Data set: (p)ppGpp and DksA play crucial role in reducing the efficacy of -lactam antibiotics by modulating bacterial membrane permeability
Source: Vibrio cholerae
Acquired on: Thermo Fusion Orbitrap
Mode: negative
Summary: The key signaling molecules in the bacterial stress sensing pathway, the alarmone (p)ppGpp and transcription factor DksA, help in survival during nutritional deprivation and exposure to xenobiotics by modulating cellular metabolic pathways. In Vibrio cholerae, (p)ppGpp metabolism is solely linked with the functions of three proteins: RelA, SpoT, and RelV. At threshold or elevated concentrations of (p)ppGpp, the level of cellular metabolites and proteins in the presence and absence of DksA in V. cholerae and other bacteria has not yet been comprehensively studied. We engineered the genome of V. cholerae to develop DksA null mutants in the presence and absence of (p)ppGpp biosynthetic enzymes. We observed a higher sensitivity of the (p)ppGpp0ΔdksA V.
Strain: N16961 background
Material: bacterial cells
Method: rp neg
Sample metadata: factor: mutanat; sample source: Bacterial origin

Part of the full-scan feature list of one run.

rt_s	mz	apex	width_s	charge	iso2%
3	104.928	3.4e4	8	-	-
3	305.861	3.1e4	6	-	-
3	205.923	2.8e4	8	-	-
3	105.936	2.1e4	11	-	-
3	334.880	1.7e4	8	-	-
5	235.909	1.7e4	11	-	-
5	256.921	1.4e4	18	-	-
7	186.934	9.7e3	26	-	-
8	471.837	4.3e3	7	-	-
8	190.858	3.8e3	23	-	-
10	540.821	1.2e4	18	-	-
10	489.824	1.2e4	16	-	-
10	557.811	5.5e3	12	-	-
10	327.907	5.4e3	12	-	-
10	217.878	5.1e3	7	-	-
10	216.884	4.2e3	19	-	-
10	288.915	3.9e3	21	-	-
10	204.932	3.1e3	18	-	-
12	164.836	1.2e4	19	-	-
12	162.982	4.9e3	21	-	-
12	342.877	3.9e3	12	-	-
12	160.844	3.5e3	9	-	-
12	424.868	3.3e3	9	-	-
12	258.952	2.9e3	14	-	-
14	182.955	4.1e3	18	-	-
16	394.891	2.8e4	19	-	-
16	325.907	4.3e3	18	-	-
16	485.842	3.8e3	14	-	-
16	263.956	3.4e3	21	-	-
16	439.836	3.1e3	12	-	-
16	294.869	3.1e3	9	-	-
17	542.822	8.2e3	9	-	-
17	337.862	7.2e3	18	-	-
17	76.012	5.4e3	25	-	-
17	384.862	5.1e3	12	-	-
17	249.942	3.9e3	16	-	-
17	98.907	3.2e3	12	-	-
19	300.919	6.5e3	18	-	-
19	328.831	5.1e3	9	-	-
19	246.864	5.0e3	12	-	-
19	345.894	4.4e3	12	-	-
19	410.865	3.6e3	16	-	-
19	476.830	3.3e3	16	-	-
19	158.847	3.2e3	14	-	-
19	342.836	3.2e3	9	-	-
21	136.862	1.2e4	16	-	-
21	90.995	8.8e3	18	-	-
21	161.885	8.8e3	12	-	-
21	230.766	7.3e3	12	-	-
21	234.762	5.6e3	9	-	-
21	163.882	5.2e3	12	-	-
21	289.891	4.6e3	21	-	-
21	294.831	4.0e3	16	-	-
21	184.896	3.3e3	12	-	-
21	387.115	3.1e3	9	-	-
21	199.890	3.0e3	7	-	-
23	228.960	2.7e4	28	-	-
23	91.014	1.5e4	11	-	-
23	136.894	1.1e4	14	-	-
23	162.893	9.3e3	18	-	-
23	232.764	8.0e3	12	-	-
23	138.860	7.2e3	19	-	-
23	117.936	4.5e3	12	-	-
23	168.949	4.5e3	21	-	-
23	257.955	4.1e3	23	-	-
23	155.010	4.0e3	18	-	-
23	147.030	3.7e3	27	-	-
23	167.925	3.5e3	18	-	-
23	325.868	3.5e3	7	-	-
23	135.913	3.4e3	11	-	-
23	124.891	3.3e3	11	-	-
23	430.863	2.9e3	12	-	-
23	186.906	2.7e3	12	-	-
24	211.915	1.2e4	18	-	-
24	353.896	1.1e4	14	-	-
24	262.912	1.1e4	23	-	-
24	295.905	6.0e3	12	-	-
24	342.855	5.1e3	16	-	-
24	176.998	4.8e3	21	-	-
24	250.888	4.7e3	7	-	-
24	392.834	4.4e3	16	-	-
24	108.935	3.9e3	14	-	-
24	455.787	3.8e3	7	-	-
24	357.839	2.9e3	12	-	-
26	260.916	2.6e4	25	-	-
26	205.936	1.7e4	12	-	-
26	228.905	1.7e4	12	-	-
26	216.880	1.5e4	11	-	-
26	416.847	1.2e4	11	-	-
26	236.927	1.1e4	16	-	-
26	307.891	1.1e4	16	-	-
26	311.852	9.8e3	12	-	-
26	356.831	8.0e3	19	-	-
26	218.854	6.6e3	9	-	-
26	159.894	5.3e3	16	-	-
26	366.870	5.0e3	23	-	-
26	91.013	4.9e3	19	-	-
26	160.893	4.1e3	23	-	-
26	392.869	4.0e3	11	-	-
26	360.882	3.8e3	27	-	-
26	156.895	3.6e3	14	-	-
26	115.015	3.0e3	21	-	-
28	209.919	3.1e4	21	-	-
28	257.914	2.9e4	14	-	-
28	309.856	2.7e4	12	-	-
28	348.859	2.4e4	18	-	-
28	224.921	2.2e4	14	-	-
28	163.941	2.1e4	12	-	-
28	335.891	1.8e4	12	-	-
28	261.851	1.8e4	12	-	-
28	257.819	1.6e4	9	-	-
28	221.947	1.5e4	14	-	-
28	148.939	1.3e4	12	-	-
28	255.822	1.2e4	11	-	-
28	257.857	1.1e4	12	-	-
28	377.844	7.9e3	12	-	-
28	325.901	7.4e3	12	-	-
28	292.909	7.3e3	14	-	-
28	340.860	7.0e3	12	-	-
28	90.933	6.3e3	18	-	-
28	329.839	6.0e3	9	-	-
28	152.925	5.8e3	18	-	-
28	488.828	5.7e3	27	-	-
28	103.003	5.7e3	25	-	-
28	320.904	5.6e3	9	-	-
28	232.859	5.6e3	11	-	-
28	274.859	4.8e3	18	-	-
28	304.869	4.8e3	19	-	-
28	279.857	4.5e3	11	-	-
28	165.909	4.3e3	11	-	-
28	283.913	4.1e3	16	-	-
28	138.890	3.9e3	19	-	-
30	229.874	3.3e4	11	-	-
30	275.880	2.5e4	12	-	-
30	219.845	2.5e4	9	-	-
30	265.851	2.3e4	11	-	-
30	118.927	2.0e4	14	-	-
30	99.926	1.7e4	12	-	-
30	125.873	1.3e4	11	-	-
30	134.894	1.3e4	7	-	-
30	90.993	1.2e4	27	-	-
30	242.888	1.2e4	11	-	-
30	323.900	1.1e4	14	-	-
30	163.897	1.1e4	7	-	-
30	143.935	1.1e4	18	-	-
30	256.893	1.1e4	12	-	-
30	209.834	7.6e3	7	-	-
30	289.886	6.9e3	16	-	-
30	197.808	6.8e3	12	-	-
30	241.883	5.3e3	12	-	-
30	138.891	3.8e3	14	-	-
31	129.936	3.2e4	7	-	-
31	227.894	3.1e4	9	-	-
31	135.902	3.0e4	9	-	-
31	322.887	2.9e4	5	-	-
31	291.884	2.0e4	5	-	-
31	166.924	2.0e4	7	-	-
31	187.874	1.2e4	7	-	-
31	324.882	1.1e4	5	-	-
31	277.904	1.0e4	5	-	-
31	116.921	1.0e4	9	-	-
31	199.899	9.6e3	12	-	-
31	137.899	7.6e3	7	-	-
33	328.904	3.2e4	5	-	-
33	184.916	2.7e4	5	-	-
33	367.907	1.6e4	5	-	-
33	330.899	1.4e4	7	-	-
33	297.901	1.2e4	7	-	-
42	145.062	2.9e4	5	-	-
42	132.030	2.6e4	7	-	-
42	274.887	2.5e4	11	-	-
44	157.863	2.5e4	9	-	-
44	223.832	2.4e4	7	-	-
44	211.001	1.7e4	5	-	-
44	211.874	1.5e4	9	-	-
44	166.837	1.4e4	11	-	-
44	161.842	1.2e4	16	-	-
44	160.844	1.2e4	19	-	-
44	159.845	1.1e4	11	-	-
46	331.055	2.5e4	7	-	-
46	402.011	2.1e4	9	-	-
46	196.895	1.7e4	7	-	-
46	257.007	1.4e4	21	-	-
46	156.895	1.3e4	12	-	-
46	587.030	1.1e4	12	-	-
46	262.765	7.2e3	11	-	-
47	258.057	3.1e4	7	-	-
47	142.975	3.1e4	23	-	-
47	184.986	2.6e4	16	-	-
47	497.045	2.4e4	5	-	-
47	161.046	1.7e4	7	-	-
47	174.887	1.1e4	23	-	-
47	441.092	6.9e3	9	-	-
47	130.877	5.3e3	9	-	-
49	110.958	3.2e4	7	-	-
49	421.006	2.9e4	5	-	-
49	187.109	2.7e4	5	-	-
49	439.077	2.7e4	5	-	-
49	114.934	2.6e4	193	-	-
49	334.126	2.4e4	7	-	-
49	199.874	2.1e4	9	-	-
49	827.269	2.1e4	9	-	-
49	343.995	2.1e4	9	-	-
49	386.034	1.9e4	7	-	-
49	165.844	1.7e4	23	-	-
49	601.140	1.5e4	7	-	-
49	274.105	1.4e4	7	-	-
49	646.953	1.4e4	7	1	-
49	243.028	1.4e4	11	-	-
49	576.076	1.4e4	7	-	-
49	873.274	1.3e4	9	-	-
49	142.051	1.3e4	9	-	-
49	382.000	1.2e4	5	-	-
49	279.767	1.0e4	12	-	-
49	353.996	9.7e3	11	-	-
49	166.975	9.3e3	9	-	-
49	277.770	8.8e3	14	-	-
49	241.794	8.7e3	21	-	-
49	544.049	6.3e3	19	-	-
49	206.843	5.5e3	18	-	-
51	135.902	3.3e4	39	-	-
51	127.870	3.0e4	23	-	-
51	610.976	2.7e4	14	-	-
51	574.060	2.5e4	9	-	-
51	588.076	2.0e4	9	-	-
51	390.032	2.0e4	7	-	-
51	243.099	1.7e4	7	-	-
51	604.071	1.7e4	14	-	-
51	590.080	1.6e4	9	-	-
51	226.824	1.5e4	19	-	-
51	211.831	1.4e4	23	-	-
51	524.939	1.3e4	25	-	-
51	130.944	1.1e4	35	-	-
51	658.986	1.1e4	12	-	-
51	159.860	8.7e3	21	-	-
51	126.881	8.5e3	16	-	-
51	231.863	8.2e3	12	-	-
51	402.995	7.5e3	30	-	-
51	243.791	6.0e3	11	-	-
51	128.878	5.0e3	9	-	-
53	119.035	3.1e4	12	-	-
53	223.900	2.8e4	12	-	-
53	295.853	2.7e4	7	-	-
53	293.856	2.6e4	7	-	-
53	222.811	2.5e4	7	-	-
53	177.845	2.4e4	21	-	-
53	203.844	2.3e4	25	-	-
53	170.871	1.8e4	23	-	-
53	122.894	1.6e4	21	-	-
53	177.913	1.5e4	18	-	-
53	168.949	1.3e4	21	-	-
53	124.894	1.2e4	16	-	-
53	166.924	9.5e3	19	-	-
53	638.006	7.9e3	11	-	-
53	91.013	7.8e3	39	-	-
53	297.071	7.7e3	19	-	-
53	297.850	6.4e3	7	-	-
53	402.969	6.4e3	12	-	-
53	138.890	6.1e3	19	-	-
53	124.891	4.8e3	16	-	-
53	129.867	4.7e3	19	-	-
54	180.900	2.9e4	23	-	-
54	192.970	2.8e4	9	-	-
54	164.927	2.8e4	21	-	-
54	187.874	2.0e4	25	-	-
54	212.955	2.0e4	11	-	-
54	179.842	2.0e4	19	-	-
54	199.899	1.8e4	18	-	-
54	256.822	1.8e4	16	-	-
54	71.014	1.6e4	11	-	-
54	121.944	1.6e4	34	-	-
54	136.894	1.6e4	21	-	-
54	136.910	1.5e4	19	-	-
54	196.944	1.5e4	23	-	-
54	189.871	1.4e4	25	-	-
54	172.868	1.3e4	21	-	-
54	261.813	1.2e4	19	-	-
54	203.086	1.1e4	16	-	-
54	189.861	8.5e3	14	-	-
54	216.967	8.2e3	11	-	-
54	252.964	7.8e3	7	-	-
54	278.829	7.5e3	7	-	-
54	172.871	6.5e3	14	-	-
54	181.947	5.3e3	67	-	-
54	280.826	5.2e3	9	-	-
54	198.941	5.0e3	14	-	-
56	258.819	1.8e4	16	-	-
56	251.077	1.4e4	7	-	-
56	223.840	9.6e3	23	-	-
56	289.890	7.9e3	11	-	-
56	181.839	7.2e3	18	-	-
56	260.816	6.1e3	16	-	-
56	283.903	5.4e3	12	-	-
56	501.912	4.1e3	18	-	-
56	170.944	4.0e3	11	-	-
56	126.891	4.0e3	7	-	-
58	267.848	2.9e4	23	-	-
58	232.939	2.3e4	12	-	-
58	253.827	1.9e4	18	-	-
58	222.984	1.9e4	11	-	-
58	232.859	1.3e4	25	-	-
58	91.014	1.3e4	16	-	-
58	182.900	1.2e4	21	-	-
58	137.899	1.1e4	25	-	-
58	219.863	9.8e3	25	-	-
58	202.978	9.1e3	11	-	-
58	234.856	9.0e3	21	-	-
58	213.873	7.2e3	23	-	-
58	211.918	7.2e3	18	-	-
58	319.947	6.1e3	7	-	-
58	255.929	5.6e3	7	-	-
58	217.850	5.3e3	16	-	-
58	173.009	5.1e3	9	-	-
58	220.845	4.9e3	14	-	-
58	237.898	4.0e3	7	-	-
58	282.880	3.8e3	12	-	-
60	187.942	3.1e4	80	-	-
60	164.957	2.3e4	57	-	-
60	457.050	2.0e4	11	-	-
60	234.939	1.4e4	9	-	-
60	248.922	1.0e4	76	-	-
60	182.897	8.9e3	23	-	-
60	536.823	8.3e3	58	-	-
60	116.007	8.1e3	9	-	-
60	136.863	8.0e3	12	-	-
60	342.825	7.9e3	27	-	-
60	391.901	7.8e3	55	-	-
60	227.937	7.5e3	9	-	-
60	281.914	6.9e3	11	-	-
60	179.903	4.9e3	12	-	-
60	172.830	4.1e3	12	-	-
60	367.907	4.1e3	11	-	-
60	361.872	3.9e3	9	-	-
62	391.016	3.2e4	9	-	-
62	264.073	2.2e4	18	-	-
62	241.892	1.7e4	37	-	-
62	189.932	1.4e4	76	-	-
62	345.011	1.4e4	7	-	-
62	421.946	1.3e4	9	-	-
62	289.937	9.5e3	11	-	-
62	141.868	8.9e3	62	-	-
62	213.002	7.7e3	12	-	-
62	239.987	7.1e3	11	-	-
62	126.890	5.7e3	16	-	-
62	91.235	4.8e3	16	-	-
62	168.836	4.5e3	12	-	-
62	343.867	3.9e3	16	-	-
62	248.887	3.6e3	12	-	-
63	221.947	2.3e4	41	-	-
63	227.104	1.6e4	7	-	-
63	138.907	5.6e3	21	-	-
63	223.902	5.1e3	16	-	-
63	229.992	3.6e3	9	-	-
65	116.035	3.1e4	129	-	-
65	482.102	2.9e4	9	-	-
65	134.865	2.1e4	74	-	-
65	166.996	1.3e4	12	-	-
65	232.932	1.2e4	281	-	-
65	260.994	1.1e4	7	-	-
65	145.942	8.6e3	42	-	-
65	148.939	6.8e3	60	-	-
65	146.961	5.9e3	11	-	-
65	320.904	5.6e3	11	-	-
65	257.857	4.6e3	57	-	-
65	234.984	4.0e3	9	-	-
65	617.225	3.1e3	14	-	-
67	132.868	3.3e4	58	-	-
67	194.924	2.4e4	74	-	-
67	306.050	1.9e4	11	-	-
67	148.919	1.9e4	74	-	-
67	320.864	8.0e3	74	-	-
67	242.078	7.3e3	7	-	-
67	262.912	7.0e3	50	-	-
67	159.879	6.3e3	53	-	-
67	309.880	5.6e3	64	-	-
67	310.931	5.3e3	12	-	-
67	297.827	4.6e3	18	-	-
67	620.054	4.5e3	21	-	-
67	171.103	4.2e3	12	-	-
67	143.865	3.9e3	18	-	-
69	404.015	3.3e4	16	-	-
69	146.082	2.6e4	9	-	-
69	243.062	2.0e4	11	-	-
69	165.023	1.9e4	11	-	-
69	267.018	1.8e4	19	-	-
69	444.033	1.5e4	12	-	-
69	134.866	1.4e4	177	-	-
69	187.072	1.0e4	7	-	-
69	406.012	1.0e4	14	-	-
69	136.863	9.3e3	12	-	-
69	490.817	9.2e3	35	-	-
69	445.957	8.4e3	9	-	-
69	102.933	8.1e3	60	-	-
69	348.037	8.1e3	11	-	-
69	461.976	7.8e3	9	-	-
69	135.895	4.2e3	9	-	-
69	223.963	4.0e3	11	-	-
69	304.870	3.9e3	11	-	-
69	460.019	3.2e3	7	-	-
70	693.119	2.8e4	9	1	-
